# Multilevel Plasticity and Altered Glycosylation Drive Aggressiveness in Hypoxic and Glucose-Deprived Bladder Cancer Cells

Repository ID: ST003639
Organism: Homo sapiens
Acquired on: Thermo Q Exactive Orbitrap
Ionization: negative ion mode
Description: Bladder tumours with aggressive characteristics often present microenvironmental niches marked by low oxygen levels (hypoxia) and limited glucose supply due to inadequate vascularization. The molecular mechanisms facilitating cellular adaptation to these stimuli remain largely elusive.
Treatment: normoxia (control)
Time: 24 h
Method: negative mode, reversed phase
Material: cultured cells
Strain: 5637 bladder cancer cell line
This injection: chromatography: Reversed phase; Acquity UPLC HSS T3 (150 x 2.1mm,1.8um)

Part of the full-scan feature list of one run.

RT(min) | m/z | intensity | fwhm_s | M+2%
0.82 | 250.8609 | 3.7e5 | 15 | -
0.82 | 112.8950 | 3.3e5 | 5 | -
0.82 | 195.8828 | 3.3e5 | 16 | -
0.82 | 248.8640 | 3.2e5 | 10 | -
0.82 | 300.0497 | 2.8e5 | 14 | -
0.82 | 344.9301 | 2.8e5 | 8 | -
0.82 | 309.9485 | 2.8e5 | 5 | -
0.82 | 515.9128 | 2.6e5 | 8 | -
0.82 | 450.7610 | 2.4e5 | 12 | -
0.82 | 466.7353 | 2.3e5 | 7 | -
0.82 | 310.7992 | 1.9e5 | 5 | -
0.82 | 129.0379 | 1.8e5 | 7 | -
0.84 | 390.8054 | 7.1e5 | 5 | -
0.84 | 172.8990 | 6.9e5 | 12 | -
0.84 | 337.9954 | 6.7e5 | 7 | -
0.84 | 230.8581 | 6.6e5 | 7 | -
0.84 | 350.8177 | 5.7e5 | 10 | -
0.84 | 256.8772 | 5.5e5 | 13 | -
0.84 | 259.0231 | 5.4e5 | 17 | -
0.84 | 230.0154 | 5.0e5 | 16 | -
0.84 | 138.9139 | 4.8e5 | 12 | -
0.84 | 408.7764 | 4.6e5 | 5 | -
0.84 | 244.0232 | 3.9e5 | 11 | -
0.84 | 245.0436 | 3.7e5 | 7 | -
0.84 | 457.9543 | 3.5e5 | 10 | -
0.84 | 399.9953 | 3.5e5 | 11 | -
0.84 | 371.9489 | 3.2e5 | 8 | -
0.84 | 221.9845 | 2.9e5 | 12 | -
0.84 | 230.0075 | 2.7e5 | 10 | -
0.84 | 316.0131 | 2.7e5 | 7 | -
0.84 | 336.8406 | 2.1e5 | 8 | -
0.84 | 350.9418 | 2.0e5 | 13 | -
0.84 | 410.7738 | 2.0e5 | 10 | -
0.84 | 334.9291 | 1.9e5 | 12 | -
0.84 | 262.7847 | 1.8e5 | 20 | -
0.84 | 165.0635 | 1.5e5 | 6 | -
0.86 | 199.7952 | 4.1e5 | 16 | -
0.86 | 459.9516 | 2.9e5 | 8 | -
0.86 | 349.9668 | 1.6e5 | 7 | -
0.88 | 388.0152 | 6.7e5 | 4 | -
